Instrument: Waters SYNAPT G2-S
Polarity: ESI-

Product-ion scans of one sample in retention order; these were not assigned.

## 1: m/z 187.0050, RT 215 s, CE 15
(107.049 : 100.0)

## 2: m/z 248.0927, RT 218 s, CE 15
(79.957 : 7.1) (106.980 : 13.2) (124.006 : 19.9) (140.108 : 3.5) (148.853 : 3.1) (169.033 : 2.2) (182.117 : 2.6) (184.133 : 3.8) (233.257 : 2.2) (248.093 : 100.0)

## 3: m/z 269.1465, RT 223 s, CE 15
(111.040 : 20.1) (127.052 : 60.9) (140.107 : 91.9) (145.062 : 72.3) (146.071 : 49.0) (187.005 : 21.2) (191.070 : 29.9) (207.144 : 71.9) (207.150 : 100.0) (208.155 : 36.6)

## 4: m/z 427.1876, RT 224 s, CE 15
(75.009 : 19.2) (80.097 : 14.5) (123.082 : 22.3) (187.131 : 17.2) (291.196 : 13.6) (351.211 : 45.5) (352.210 : 22.5) (381.212 : 11.9) (382.223 : 15.3) (427.185 : 100.0)

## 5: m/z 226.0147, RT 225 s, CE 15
(50.926 : 6.6) (57.060 : 6.8) (80.965 : 14.3) (122.031 : 6.2) (131.037 : 89.9) (132.041 : 7.7) (146.059 : 100.0) (147.063 : 36.2) (212.093 : 6.6) (226.016 : 24.5)

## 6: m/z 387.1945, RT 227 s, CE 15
(85.025 : 13.5) (167.997 : 19.8) (212.046 : 20.5) (239.265 : 25.7) (270.064 : 28.7) (279.097 : 13.5) (323.364 : 14.2) (342.102 : 21.4) (343.960 : 25.7) (387.195 : 100.0)

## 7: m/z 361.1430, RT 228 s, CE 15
(85.029 : 28.1) (87.009 : 14.7) (113.023 : 66.4) (131.894 : 12.2) (152.068 : 12.2) (167.052 : 49.4) (184.109 : 14.7) (187.132 : 100.0) (210.877 : 13.7) (361.143 : 19.7)

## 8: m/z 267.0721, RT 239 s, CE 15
(78.000 : 90.3) (124.007 : 75.7) (138.064 : 61.2) (155.106 : 100.0) (162.071 : 61.3) (174.097 : 59.7) (192.044 : 59.7) (198.078 : 91.9) (207.135 : 59.7) (223.083 : 79.1)

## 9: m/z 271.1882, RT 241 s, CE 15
(127.113 : 57.1) (136.048 : 73.8) (159.044 : 100.0) (160.079 : 85.7) (185.059 : 61.9) (191.079 : 64.3) (200.066 : 66.7) (202.085 : 61.9) (211.856 : 64.3) (242.085 : 78.6)

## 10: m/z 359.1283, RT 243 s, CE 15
(113.024 : 8.8) (138.102 : 6.1) (183.101 : 100.0) (184.104 : 12.8)

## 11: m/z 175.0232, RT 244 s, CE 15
(74.440 : 100.0)

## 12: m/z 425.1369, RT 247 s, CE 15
(85.030 : 9.8) (113.023 : 15.4) (135.045 : 18.0) (136.052 : 13.3) (204.113 : 41.5) (205.121 : 100.0) (206.125 : 24.7) (248.103 : 21.4) (249.108 : 23.6) (425.136 : 71.2)

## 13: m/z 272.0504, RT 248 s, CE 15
(137.061 : 10.5) (160.076 : 12.5) (164.047 : 8.8) (178.061 : 38.6) (178.065 : 11.0) (193.085 : 100.0) (193.090 : 26.6) (194.086 : 12.4) (194.091 : 9.3) (204.064 : 9.7)

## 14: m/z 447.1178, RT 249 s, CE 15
(131.034 : 34.4) (205.116 : 37.7) (271.089 : 50.9) (286.106 : 40.2) (293.175 : 38.5) (302.813 : 41.0) (312.175 : 33.6) (401.175 : 61.5) (405.077 : 36.1) (447.124 : 100.0)

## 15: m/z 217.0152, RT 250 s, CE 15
(122.037 : 22.4) (137.059 : 100.0) (138.063 : 6.7) (160.885 : 4.6)

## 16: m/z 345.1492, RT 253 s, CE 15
(85.028 : 16.5) (109.064 : 16.5) (141.094 : 12.0) (193.084 : 13.9) (206.126 : 10.9) (209.077 : 100.0) (210.082 : 15.2) (301.169 : 9.9) (316.091 : 10.9) (345.149 : 85.6)

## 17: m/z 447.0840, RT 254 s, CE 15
(85.028 : 15.5) (113.024 : 18.0) (119.049 : 13.1) (120.054 : 8.1) (151.003 : 27.2) (177.019 : 11.7) (271.057 : 100.0) (272.061 : 10.8) (273.158 : 7.0) (447.084 : 17.2)

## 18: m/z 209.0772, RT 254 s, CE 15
(77.874 : 10.9) (141.091 : 100.0) (142.096 : 11.2) (161.059 : 6.0) (163.071 : 11.6) (165.086 : 5.6) (166.091 : 12.4) (180.023 : 11.6) (196.061 : 10.1) (209.080 : 10.7)

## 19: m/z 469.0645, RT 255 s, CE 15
(128.995 : 13.6) (151.002 : 20.3) (177.054 : 14.4) (271.059 : 45.5) (272.061 : 23.4) (293.037 : 41.7) (294.042 : 12.9) (357.990 : 14.9) (404.721 : 17.7) (469.064 : 100.0)

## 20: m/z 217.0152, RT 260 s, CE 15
(108.020 : 4.9) (116.050 : 4.7) (122.036 : 30.0) (127.111 : 4.1) (137.060 : 100.0) (138.065 : 4.9) (171.134 : 5.7) (176.961 : 11.4) (187.035 : 5.4) (217.015 : 14.5)

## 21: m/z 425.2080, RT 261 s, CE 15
(85.028 : 7.3) (209.077 : 5.7) (303.195 : 6.0) (321.199 : 4.9) (331.182 : 6.4) (332.190 : 6.9) (341.061 : 5.2) (346.174 : 4.9) (349.196 : 100.0) (350.200 : 23.3)

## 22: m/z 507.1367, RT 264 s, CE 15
(234.087 : 24.2) (235.088 : 9.8) (257.075 : 12.9) (301.063 : 93.7) (315.081 : 18.0) (316.087 : 100.0) (317.089 : 17.8) (331.111 : 76.1) (332.114 : 16.3) (507.135 : 91.6)

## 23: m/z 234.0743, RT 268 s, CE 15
(138.015 : 5.5) (191.981 : 4.0) (195.111 : 100.0) (196.116 : 7.4) (201.856 : 5.9)

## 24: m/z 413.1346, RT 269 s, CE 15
(79.011 : 10.7) (113.024 : 13.4) (168.982 : 8.3) (189.088 : 10.1) (325.152 : 7.2) (345.116 : 9.0) (345.151 : 100.0) (346.149 : 13.4) (356.368 : 10.1) (375.291 : 8.3)

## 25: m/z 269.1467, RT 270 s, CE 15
(109.038 : 8.6) (109.042 : 7.3) (127.050 : 65.7) (128.035 : 8.5) (140.107 : 20.8) (141.112 : 7.0) (145.061 : 100.0) (207.148 : 53.7) (208.152 : 8.4) (269.147 : 15.6)

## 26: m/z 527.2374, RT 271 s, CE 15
(139.002 : 7.0) (319.186 : 100.0) (320.190 : 26.7) (321.196 : 8.2) (321.205 : 19.6) (322.207 : 4.7) (350.233 : 5.5) (483.324 : 7.3)

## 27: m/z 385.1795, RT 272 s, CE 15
(96.960 : 50.2) (165.019 : 29.7) (180.043 : 46.4) (183.104 : 20.8) (195.064 : 38.6) (209.112 : 22.2) (225.868 : 31.8) (235.093 : 81.2) (267.822 : 19.8) (385.180 : 100.0)

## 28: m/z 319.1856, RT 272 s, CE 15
(123.079 : 13.8) (124.006 : 24.1) (124.075 : 11.5) (139.040 : 17.2) (167.141 : 20.1) (201.991 : 15.5) (212.876 : 12.6) (256.783 : 12.1) (272.868 : 13.8) (319.187 : 100.0)

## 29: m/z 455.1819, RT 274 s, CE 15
(174.058 : 11.3) (218.161 : 14.1) (235.167 : 55.3) (236.169 : 22.4) (247.041 : 10.6) (261.146 : 44.8) (273.734 : 11.5) (279.155 : 100.0) (455.175 : 16.4) (455.185 : 66.2)

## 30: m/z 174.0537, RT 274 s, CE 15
(86.977 : 46.3) (129.965 : 58.5) (145.027 : 46.3) (154.947 : 100.0) (159.891 : 36.6)

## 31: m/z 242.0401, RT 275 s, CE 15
(129.052 : 39.8) (146.958 : 33.3) (163.113 : 31.5) (165.090 : 34.2) (174.056 : 100.0) (183.104 : 65.1) (196.036 : 42.6) (199.132 : 36.1) (207.101 : 59.3) (226.112 : 65.7)

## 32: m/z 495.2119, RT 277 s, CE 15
(319.186 : 100.0) (320.190 : 23.3) (495.212 : 8.0)

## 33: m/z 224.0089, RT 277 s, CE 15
(123.082 : 46.6) (197.115 : 48.2) (207.147 : 100.0) (207.153 : 25.4) (208.867 : 54.7)

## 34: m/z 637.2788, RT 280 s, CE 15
(85.028 : 4.6) (127.050 : 10.8) (145.060 : 10.4) (207.149 : 6.7) (251.137 : 7.5) (269.147 : 78.6) (270.150 : 7.6) (345.150 : 100.0) (346.153 : 23.2) (637.279 : 84.5)

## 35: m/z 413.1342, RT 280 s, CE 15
(113.024 : 8.2) (345.149 : 100.0) (346.152 : 16.9)

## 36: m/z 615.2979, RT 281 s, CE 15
(145.060 : 4.7) (269.147 : 28.0) (270.150 : 5.5) (345.149 : 100.0) (346.153 : 16.7)

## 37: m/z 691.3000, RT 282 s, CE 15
(345.149 : 100.0) (346.152 : 14.6)

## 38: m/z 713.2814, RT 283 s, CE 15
(345.149 : 100.0) (346.152 : 16.4) (713.281 : 88.1)

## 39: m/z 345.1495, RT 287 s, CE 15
(85.029 : 10.5) (89.025 : 5.4) (113.022 : 16.9) (157.013 : 6.4) (163.957 : 4.6) (178.067 : 4.7) (189.896 : 4.4) (213.054 : 5.2) (330.163 : 4.0) (345.150 : 100.0)

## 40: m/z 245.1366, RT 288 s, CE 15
(76.106 : 100.0) (92.991 : 63.3) (111.080 : 42.8) (116.925 : 30.6) (143.071 : 42.8) (155.003 : 32.6) (175.033 : 69.4) (208.866 : 32.6) (227.129 : 34.7) (231.029 : 36.7)

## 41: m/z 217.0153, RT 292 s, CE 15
(79.957 : 4.3) (122.036 : 9.4) (136.053 : 10.4) (137.059 : 100.0) (138.066 : 10.1)

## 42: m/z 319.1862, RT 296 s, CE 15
(116.928 : 4.9) (124.007 : 3.3) (227.238 : 4.2) (245.161 : 5.0) (257.190 : 4.7) (275.193 : 6.8) (275.199 : 15.5) (281.128 : 5.2) (309.280 : 3.6) (319.185 : 100.0)

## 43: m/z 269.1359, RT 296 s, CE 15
(101.021 : 39.0) (123.079 : 78.0) (127.052 : 46.3) (135.045 : 100.0) (176.998 : 39.0) (185.115 : 63.4) (188.137 : 70.4) (197.032 : 48.8) (207.150 : 63.4)

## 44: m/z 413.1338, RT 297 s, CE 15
(85.030 : 4.5) (113.024 : 11.5) (345.150 : 100.0) (346.152 : 19.3) (347.155 : 6.3)

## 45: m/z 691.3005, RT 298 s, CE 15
(345.149 : 100.0) (346.153 : 17.6)

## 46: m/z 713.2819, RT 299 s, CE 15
(113.024 : 4.1) (345.150 : 100.0) (346.154 : 21.7) (713.282 : 90.6)

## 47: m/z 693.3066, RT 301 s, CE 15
(116.930 : 4.3) (172.018 : 6.9) (174.842 : 4.3) (279.057 : 5.8) (345.148 : 100.0) (346.153 : 81.2) (347.155 : 17.2) (349.182 : 4.3) (401.087 : 7.7) (647.160 : 4.6)

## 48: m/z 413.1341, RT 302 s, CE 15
(71.014 : 14.8) (85.029 : 13.4) (113.022 : 19.3) (186.111 : 14.6) (235.087 : 10.1) (345.146 : 100.0) (345.153 : 70.1) (346.154 : 31.0) (346.161 : 10.7) (367.127 : 9.7)

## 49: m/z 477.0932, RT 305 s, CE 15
(111.008 : 12.8) (113.023 : 32.6) (151.001 : 16.7) (184.953 : 10.5) (202.022 : 11.4) (215.015 : 11.4) (215.068 : 10.9) (301.064 : 100.0) (302.069 : 20.2) (446.683 : 14.4)

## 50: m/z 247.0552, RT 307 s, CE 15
(120.990 : 8.5) (135.004 : 19.9) (137.022 : 16.4) (152.045 : 10.7) (175.037 : 100.0) (176.038 : 10.4) (185.085 : 7.9) (193.053 : 10.8) (203.066 : 36.4) (247.057 : 20.9)

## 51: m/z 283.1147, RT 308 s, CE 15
(135.046 : 17.6) (136.052 : 89.3) (137.052 : 14.3) (148.046 : 14.6) (149.908 : 11.7) (151.075 : 100.0) (163.073 : 17.3) (188.082 : 16.5) (221.115 : 27.4) (239.125 : 37.2)

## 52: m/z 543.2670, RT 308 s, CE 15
(113.022 : 2.3) (128.035 : 2.9) (329.868 : 2.9) (337.239 : 2.4) (477.201 : 10.1) (478.200 : 2.9) (495.587 : 2.5) (501.045 : 2.3) (525.262 : 4.9) (543.266 : 100.0)

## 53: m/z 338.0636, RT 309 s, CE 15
(159.043 : 9.9) (258.110 : 100.0) (259.114 : 18.9)

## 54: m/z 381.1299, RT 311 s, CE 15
(79.957 : 5.0) (96.960 : 11.0) (134.959 : 6.5) (185.101 : 3.8) (207.264 : 4.6) (229.120 : 5.4) (267.156 : 3.9) (271.167 : 4.9) (341.403 : 3.6) (381.129 : 100.0)

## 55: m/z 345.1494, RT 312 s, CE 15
(71.015 : 14.1) (85.029 : 17.1) (173.057 : 22.6) (206.088 : 25.6) (207.068 : 16.2) (222.084 : 32.1) (250.082 : 14.5) (265.103 : 34.6) (271.095 : 23.1) (345.148 : 100.0)

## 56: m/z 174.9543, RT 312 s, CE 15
(131.188 : 100.0)

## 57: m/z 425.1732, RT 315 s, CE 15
(149.060 : 15.9) (151.076 : 4.1) (204.114 : 6.5) (218.129 : 7.9) (219.136 : 100.0) (220.139 : 12.9) (221.142 : 4.8) (249.147 : 4.3) (263.125 : 47.7) (425.174 : 15.6)

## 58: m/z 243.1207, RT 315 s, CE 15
(143.071 : 30.2) (149.060 : 10.3) (164.081 : 14.2) (165.092 : 34.5) (166.096 : 10.9) (183.100 : 14.2) (199.129 : 39.8) (199.133 : 100.0) (200.132 : 11.3) (200.138 : 26.8)

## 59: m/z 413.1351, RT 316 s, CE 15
(345.150 : 100.0) (346.147 : 9.2) (346.154 : 15.9) (347.160 : 4.5)

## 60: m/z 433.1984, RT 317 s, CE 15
(113.022 : 56.4) (133.013 : 64.2) (203.093 : 43.1) (225.865 : 68.6) (243.888 : 66.4) (257.171 : 41.3) (257.177 : 100.0) (258.177 : 55.3) (361.088 : 43.1) (364.149 : 42.0)

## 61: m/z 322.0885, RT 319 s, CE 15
(71.015 : 5.5) (85.030 : 4.1) (87.011 : 7.3) (119.050 : 4.5) (131.037 : 34.9) (146.060 : 100.0) (147.062 : 9.6) (147.066 : 6.9) (150.067 : 4.1) (322.089 : 15.7)

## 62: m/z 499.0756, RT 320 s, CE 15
(151.002 : 31.5) (242.054 : 8.1) (285.038 : 12.0) (301.069 : 28.8) (302.073 : 15.1) (308.025 : 37.0) (322.166 : 12.0) (323.049 : 100.0) (324.051 : 13.9) (499.074 : 21.8)

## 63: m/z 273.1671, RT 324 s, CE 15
(96.988 : 22.3) (124.008 : 40.1) (137.096 : 38.0) (150.995 : 21.5) (166.123 : 18.2) (191.106 : 28.9) (196.042 : 21.5) (204.031 : 100.0) (208.976 : 33.1) (219.095 : 49.6)

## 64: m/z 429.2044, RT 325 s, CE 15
(76.010 : 7.0) (85.028 : 11.3) (87.007 : 7.9) (113.022 : 14.2) (181.124 : 10.9) (186.148 : 7.0) (221.113 : 9.9) (360.235 : 8.5) (369.177 : 10.1) (429.203 : 100.0)

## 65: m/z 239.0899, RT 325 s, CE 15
(130.968 : 16.0) (132.904 : 37.2) (143.070 : 27.4) (152.897 : 15.4) (161.093 : 19.4) (181.116 : 12.6) (199.128 : 28.9) (199.133 : 100.0) (206.993 : 33.7) (219.858 : 18.3)

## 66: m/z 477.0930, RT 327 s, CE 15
(164.010 : 14.3) (175.024 : 13.7) (200.047 : 12.6) (201.017 : 67.1) (202.019 : 9.1) (242.055 : 19.5) (257.078 : 9.7) (301.066 : 100.0) (302.067 : 23.8) (477.093 : 33.9)

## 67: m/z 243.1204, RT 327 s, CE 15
(125.057 : 100.0) (156.101 : 23.0) (165.051 : 25.6) (176.038 : 27.4) (181.124 : 28.2) (185.109 : 30.6) (199.111 : 25.6) (199.131 : 93.8) (199.140 : 34.2) (200.135 : 35.4)

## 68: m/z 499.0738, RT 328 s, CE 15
(108.022 : 35.2) (151.003 : 30.0) (200.042 : 31.6) (301.068 : 99.6) (308.023 : 35.3) (323.046 : 100.0) (324.047 : 47.0) (440.059 : 23.1) (455.144 : 20.3) (499.076 : 73.4)

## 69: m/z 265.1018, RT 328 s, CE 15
(93.072 : 100.0) (97.067 : 56.5) (155.885 : 78.3) (156.101 : 52.2) (160.089 : 58.7) (163.036 : 95.7) (207.100 : 52.2) (217.077 : 54.3) (224.074 : 52.2) (250.082 : 73.9)

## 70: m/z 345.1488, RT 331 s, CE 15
(82.030 : 26.6) (107.049 : 30.5) (144.940 : 56.4) (148.049 : 37.9) (188.083 : 36.1) (218.122 : 25.0) (262.141 : 41.7) (281.033 : 29.6) (303.149 : 32.4) (345.147 : 100.0)

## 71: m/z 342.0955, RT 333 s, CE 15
(101.941 : 39.0) (138.911 : 25.7) (148.086 : 26.6) (162.090 : 32.4) (245.809 : 30.7) (262.136 : 55.3) (262.143 : 100.0) (263.145 : 33.2) (301.198 : 24.9) (342.095 : 24.9)

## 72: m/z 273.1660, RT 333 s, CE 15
(135.043 : 45.2) (145.028 : 38.5) (162.092 : 59.8) (163.032 : 54.2) (163.041 : 100.0) (164.080 : 49.2) (178.061 : 67.8) (206.079 : 75.8) (229.102 : 46.5) (264.012 : 53.2)

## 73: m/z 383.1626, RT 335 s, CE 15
(113.023 : 93.2) (175.090 : 72.9) (207.135 : 93.2) (209.078 : 71.2) (209.118 : 98.3) (241.771 : 69.5) (243.879 : 73.8) (267.224 : 100.0) (311.136 : 72.9) (325.161 : 74.6)

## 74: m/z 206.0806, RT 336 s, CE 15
(175.053 : 100.0)

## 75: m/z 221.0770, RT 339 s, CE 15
(99.007 : 26.3) (149.060 : 86.0) (153.092 : 36.8) (176.075 : 47.4) (203.071 : 33.3) (221.075 : 100.0)

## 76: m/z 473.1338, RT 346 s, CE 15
(85.029 : 6.8) (107.050 : 10.5) (113.023 : 11.6) (121.065 : 6.5) (189.053 : 10.5) (253.118 : 35.3) (254.123 : 4.9) (297.107 : 100.0) (298.112 : 23.8) (473.134 : 42.5)

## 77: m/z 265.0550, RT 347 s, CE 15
(140.053 : 16.7) (153.057 : 23.1) (168.045 : 31.0) (169.076 : 20.5) (170.060 : 59.2) (197.069 : 100.0) (207.098 : 24.7) (221.067 : 25.1) (252.049 : 18.1) (265.052 : 16.1)

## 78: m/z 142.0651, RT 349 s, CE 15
(68.260 : 78.0) (70.470 : 60.0) (115.187 : 30.0) (142.065 : 100.0)

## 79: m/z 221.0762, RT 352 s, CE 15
(130.013 : 58.6) (153.167 : 65.5) (162.942 : 96.5) (173.057 : 96.5) (176.114 : 100.0)

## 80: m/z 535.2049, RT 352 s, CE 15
(124.015 : 28.1) (191.108 : 18.9) (195.910 : 18.9) (208.982 : 18.9) (282.118 : 18.4) (325.216 : 22.4) (399.114 : 25.2) (419.716 : 18.9) (455.168 : 16.6) (535.200 : 100.0)

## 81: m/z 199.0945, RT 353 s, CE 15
(137.097 : 100.0) (155.110 : 69.7) (169.998 : 48.5) (183.009 : 78.8)

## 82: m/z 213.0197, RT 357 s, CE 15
(131.050 : 13.2) (132.056 : 12.2) (133.060 : 30.0) (133.065 : 100.0) (134.895 : 7.6) (135.082 : 20.8) (170.061 : 17.7) (173.059 : 7.6)

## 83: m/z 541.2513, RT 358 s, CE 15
(85.029 : 0.7) (331.882 : 0.7) (335.215 : 1.0) (335.222 : 1.0) (349.779 : 0.7) (423.227 : 1.6) (502.937 : 0.7) (518.532 : 0.7) (539.133 : 0.7) (541.251 : 100.0)

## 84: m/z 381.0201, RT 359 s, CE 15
(136.017 : 8.3) (151.003 : 7.0) (164.009 : 10.9) (199.038 : 7.4) (229.012 : 15.5) (242.053 : 9.7) (286.044 : 9.1) (301.066 : 100.0) (302.069 : 19.6) (381.019 : 37.2)

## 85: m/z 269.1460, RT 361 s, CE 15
(102.055 : 100.0) (128.033 : 66.0) (128.040 : 45.3) (145.058 : 83.0) (146.044 : 67.8) (153.128 : 54.7) (174.031 : 44.9) (176.082 : 52.8) (183.135 : 60.4) (224.099 : 54.7)

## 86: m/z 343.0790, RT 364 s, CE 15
(113.024 : 7.8) (136.050 : 5.8) (149.059 : 82.0) (150.065 : 5.8) (165.055 : 8.7) (219.137 : 53.4) (220.140 : 6.2) (229.014 : 53.5) (263.123 : 7.0) (343.078 : 100.0)

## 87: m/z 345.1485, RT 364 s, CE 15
(85.029 : 25.8) (113.023 : 22.8) (136.054 : 22.5) (149.060 : 27.0) (191.143 : 19.6) (220.138 : 30.9) (231.011 : 26.1) (231.025 : 22.9) (285.129 : 18.4) (345.148 : 100.0)

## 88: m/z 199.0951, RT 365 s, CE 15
(58.864 : 100.0) (99.008 : 70.3) (158.033 : 40.6)

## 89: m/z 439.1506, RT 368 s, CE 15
(85.029 : 52.0) (113.023 : 57.4) (131.034 : 13.0) (175.024 : 15.1) (219.135 : 100.0) (220.139 : 25.6) (263.126 : 64.7) (267.157 : 14.4) (277.141 : 22.4) (306.131 : 23.8)

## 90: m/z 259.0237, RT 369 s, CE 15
(134.095 : 5.9) (153.092 : 8.1) (159.043 : 12.6) (164.046 : 100.0) (165.047 : 10.0) (179.070 : 16.3) (189.086 : 5.7) (203.104 : 12.6) (204.113 : 7.7) (219.135 : 8.2)

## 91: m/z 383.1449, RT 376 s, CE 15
(75.009 : 2.7) (79.958 : 4.9) (95.014 : 3.5) (96.959 : 63.0) (164.096 : 3.7) (224.871 : 3.2) (245.149 : 3.2) (311.019 : 3.3) (368.756 : 2.7) (383.145 : 100.0)

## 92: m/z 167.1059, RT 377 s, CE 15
(53.220 : 100.0)

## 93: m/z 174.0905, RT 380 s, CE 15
(86.976 : 87.8) (94.030 : 55.9) (146.021 : 53.7) (159.887 : 63.4) (171.041 : 100.0)

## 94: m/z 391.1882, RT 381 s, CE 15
(83.013 : 20.7) (113.023 : 49.2) (157.012 : 15.1) (165.979 : 15.1) (215.163 : 100.0) (216.167 : 24.6) (323.143 : 13.7) (325.166 : 14.0) (345.191 : 13.4) (391.187 : 22.3)

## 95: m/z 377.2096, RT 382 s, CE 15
(111.006 : 3.7) (113.024 : 9.8) (114.026 : 3.9) (149.006 : 3.6) (259.069 : 3.3) (301.179 : 4.8) (330.797 : 3.8) (360.204 : 5.2) (373.337 : 3.1) (377.210 : 100.0)

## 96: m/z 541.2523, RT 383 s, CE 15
(85.029 : 1.0) (113.024 : 1.7) (301.175 : 5.2) (302.178 : 1.0) (319.187 : 0.6) (329.207 : 0.5) (335.217 : 2.7) (336.220 : 0.5) (541.253 : 100.0)

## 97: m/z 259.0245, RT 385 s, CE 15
(96.961 : 13.8) (136.014 : 18.0) (140.119 : 11.5) (158.090 : 12.0) (167.948 : 20.7) (179.070 : 100.0) (180.076 : 22.1) (189.054 : 24.9) (197.149 : 12.9) (208.856 : 12.0)

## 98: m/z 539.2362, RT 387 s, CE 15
(85.029 : 0.6) (99.008 : 0.7) (113.023 : 2.0) (247.167 : 1.7) (287.035 : 0.7) (305.207 : 0.8) (333.202 : 5.8) (334.207 : 1.9) (521.226 : 0.6) (539.237 : 100.0)

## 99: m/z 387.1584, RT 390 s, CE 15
(103.004 : 21.2) (113.023 : 37.2) (167.107 : 50.5) (203.164 : 21.5) (213.146 : 25.3) (215.161 : 100.0) (253.058 : 19.7) (288.092 : 25.3) (320.052 : 20.1) (387.164 : 40.5)

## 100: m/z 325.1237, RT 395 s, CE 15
(149.096 : 100.0) (150.099 : 10.7)

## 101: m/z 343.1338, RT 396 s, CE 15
(113.025 : 9.9) (167.106 : 100.0) (168.110 : 7.1)

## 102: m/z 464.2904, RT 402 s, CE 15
(85.029 : 13.7) (113.024 : 19.3) (122.037 : 15.5) (135.044 : 14.6) (247.167 : 44.8) (290.147 : 27.5) (291.155 : 100.0) (292.158 : 8.1) (405.186 : 5.9) (464.290 : 24.3)

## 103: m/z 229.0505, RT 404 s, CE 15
(149.096 : 100.0) (150.099 : 14.0) (229.051 : 8.8)

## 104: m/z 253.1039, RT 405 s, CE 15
(125.095 : 50.0) (147.085 : 84.8) (155.103 : 56.5) (164.017 : 39.1) (173.094 : 42.4) (191.107 : 65.7) (193.086 : 42.4) (195.134 : 31.5) (235.096 : 100.0) (249.170 : 31.5)

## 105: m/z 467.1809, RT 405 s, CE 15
(85.028 : 43.7) (113.023 : 44.4) (124.045 : 33.4) (149.057 : 34.2) (247.166 : 68.3) (248.168 : 34.2) (291.145 : 28.2) (291.157 : 100.0) (292.159 : 34.2) (421.248 : 28.1)

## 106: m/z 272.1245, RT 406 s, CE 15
(111.083 : 39.3) (121.099 : 57.1) (146.036 : 41.7) (159.041 : 41.2) (160.040 : 59.5) (160.048 : 90.5) (186.879 : 79.8) (209.152 : 65.5) (211.128 : 100.0) (253.139 : 42.8)

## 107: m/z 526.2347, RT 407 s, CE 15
(96.960 : 4.4) (446.281 : 100.0) (447.284 : 38.1) (448.286 : 4.8) (461.209 : 6.0) (526.234 : 99.3)

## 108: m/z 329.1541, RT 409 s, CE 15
(103.136 : 50.9) (152.112 : 52.1) (158.103 : 49.8) (191.019 : 41.7) (213.146 : 40.6) (214.124 : 41.7) (251.125 : 48.7) (265.083 : 45.2) (312.086 : 59.1) (329.155 : 100.0)

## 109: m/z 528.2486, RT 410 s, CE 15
(206.162 : 9.1) (405.948 : 8.4) (446.284 : 10.8) (447.285 : 15.7) (448.289 : 13.8) (448.298 : 44.7) (461.280 : 8.0) (463.229 : 8.5) (495.137 : 8.0) (528.250 : 100.0)

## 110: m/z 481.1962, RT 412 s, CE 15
(85.029 : 8.2) (113.024 : 16.7) (136.052 : 26.2) (149.058 : 20.6) (261.181 : 27.0) (304.162 : 22.3) (305.169 : 89.8) (306.174 : 16.1) (419.198 : 9.6) (481.196 : 100.0)

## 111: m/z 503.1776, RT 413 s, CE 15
(113.023 : 9.9) (127.930 : 3.8) (149.060 : 26.3) (150.067 : 7.6) (181.083 : 4.5) (249.218 : 4.5) (271.250 : 3.9) (327.150 : 17.0) (407.266 : 9.0) (503.178 : 100.0)

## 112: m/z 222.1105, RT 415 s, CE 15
(66.997 : 18.9) (74.026 : 21.4) (96.992 : 25.7) (121.101 : 35.9) (122.917 : 19.9) (147.984 : 23.8) (149.094 : 19.9) (161.114 : 24.3) (194.213 : 19.9) (222.109 : 100.0)

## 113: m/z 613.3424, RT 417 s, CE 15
(85.030 : 0.7) (113.024 : 0.7) (495.318 : 0.5) (595.329 : 0.9) (613.342 : 100.0)

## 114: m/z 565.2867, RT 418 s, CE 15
(85.028 : 11.8) (113.024 : 19.5) (345.275 : 10.6) (391.277 : 100.0) (392.280 : 27.1) (433.287 : 17.1) (434.290 : 9.2) (505.306 : 69.2) (506.312 : 17.9) (549.291 : 10.5)

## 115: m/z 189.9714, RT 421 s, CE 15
(77.965 : 5.5) (78.972 : 5.1) (79.978 : 3.6) (126.011 : 66.4) (126.994 : 9.6) (127.013 : 8.6) (128.008 : 28.9) (129.010 : 3.1) (129.996 : 2.9) (189.971 : 100.0)

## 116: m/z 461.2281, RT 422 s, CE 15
(113.023 : 21.5) (157.020 : 14.2) (173.093 : 13.6) (278.211 : 13.4) (287.164 : 15.1) (289.101 : 18.1) (398.259 : 13.4) (418.287 : 13.1) (420.294 : 23.0) (461.229 : 100.0)

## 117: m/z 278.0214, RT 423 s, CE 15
(128.008 : 19.8) (129.013 : 5.5) (191.968 : 100.0) (192.971 : 10.1) (193.963 : 8.5)

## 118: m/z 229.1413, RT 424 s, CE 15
(71.050 : 4.9) (167.143 : 100.0) (168.146 : 12.3) (211.132 : 35.5) (212.135 : 7.3) (229.142 : 33.1)
